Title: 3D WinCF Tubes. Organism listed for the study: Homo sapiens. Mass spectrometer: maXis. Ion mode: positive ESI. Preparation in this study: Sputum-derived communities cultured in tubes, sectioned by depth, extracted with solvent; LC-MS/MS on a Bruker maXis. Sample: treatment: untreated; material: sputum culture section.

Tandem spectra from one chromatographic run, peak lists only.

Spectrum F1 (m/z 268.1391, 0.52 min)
# dominant
137.0438
# major
152.0533
# minor
86.0927, 86.1143, 93.0063, 95.0477, 96.1011, 110.0336, 119.0352, 120.0153, 120.0738, 135.0250, 136.0588, 136.9346, 137.0742, 165.1002, 193.1060, 211.1066

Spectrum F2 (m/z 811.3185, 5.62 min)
# dominant
425.1387
# major
409.1540, 426.1444
# minor
156.0357, 164.0678, 184.0766, 245.0780, 283.0317, 342.1000, 374.3199, 381.1428, 427.1281, 459.7920, 474.7279, 623.2291, 628.1246, 725.8864, 745.0563

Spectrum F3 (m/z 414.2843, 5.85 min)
# dominant
267.1192
# major
107.0480, 119.0815, 149.0556, 149.0847, 163.1084, 171.1159, 219.1742, 238.9330, 252.0255, 268.1265
# minor
91.0536, 184.0762, 205.1219, 227.0096, 237.0838, 322.9580, 331.1797

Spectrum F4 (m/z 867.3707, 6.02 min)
# dominant
453.1666
# major
454.1712
# minor
437.1937, 455.1683
# trace
157.0451, 297.1382, 456.1685, 517.1669

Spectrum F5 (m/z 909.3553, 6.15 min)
# dominant
437.1927
# major
438.1986, 499.1671
# minor
50.0422, 204.0812, 440.1994, 471.1668, 491.1306, 492.1346, 493.3304, 495.1475, 495.3108, 496.1607, 497.1532, 497.2098, 499.2294, 500.1704, 869.3608

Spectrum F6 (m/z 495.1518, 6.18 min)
# dominant
437.1923
# major
184.0719, 438.1964
# minor
98.9734, 119.0848, 208.9746, 217.1277, 227.0454, 258.0316, 259.0096, 277.0631, 282.2423, 294.1816, 299.1566, 356.9980, 358.0429, 381.0371, 437.2650

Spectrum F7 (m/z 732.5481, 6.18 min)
# dominant
184.0709
# major
437.1907, 591.5428
# minor
109.0998, 117.0887, 155.0263, 175.1649, 185.0781, 282.0620, 319.2247, 371.7543, 374.2267, 375.0193, 384.9624, 412.2478, 489.1493, 566.1675, 635.1847

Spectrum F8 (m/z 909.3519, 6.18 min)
# dominant
437.1928
# major
438.1927, 491.1279
# minor
147.0599, 217.1219, 244.1075, 338.2824, 342.1984, 354.1866, 437.2691, 485.1128, 495.1468, 496.1381, 496.2488, 499.1703, 517.1624, 567.0902, 863.1292

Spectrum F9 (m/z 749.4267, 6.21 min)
# dominant
437.1931
# major
184.0687, 438.1996
# minor
195.1031, 215.1056, 263.1952, 266.9138, 281.1368, 336.1216, 337.1720, 338.1679, 357.1373, 401.0085, 439.1999, 459.2458, 605.5468, 635.4106, 651.1052

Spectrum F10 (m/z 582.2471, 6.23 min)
# dominant
437.1944, 438.1951
# major
273.0679
# minor
114.0183, 135.0040, 166.1014, 167.9868, 215.0680, 217.1253, 247.0613, 348.0118, 363.1549, 378.3305, 426.8618, 443.1384, 453.1537, 504.0521, 573.1908

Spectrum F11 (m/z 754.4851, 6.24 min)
# dominant
437.1917
# major
184.0695, 438.1971
# minor
80.9424, 135.9109, 164.0219, 179.9837, 296.2348, 417.0168, 439.2037, 446.9374, 454.1696, 519.2947, 553.0767, 603.7512, 659.1499, 727.1074, 751.4667

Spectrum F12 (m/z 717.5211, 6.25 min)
# dominant
575.5042
# major
95.0906, 142.1336, 264.2446, 303.3491, 538.7993, 540.8730, 576.5061, 577.5118
# minor
165.1235, 202.1039, 265.2534, 276.0057, 300.2824, 317.0730, 527.9053, 558.9030, 578.5159
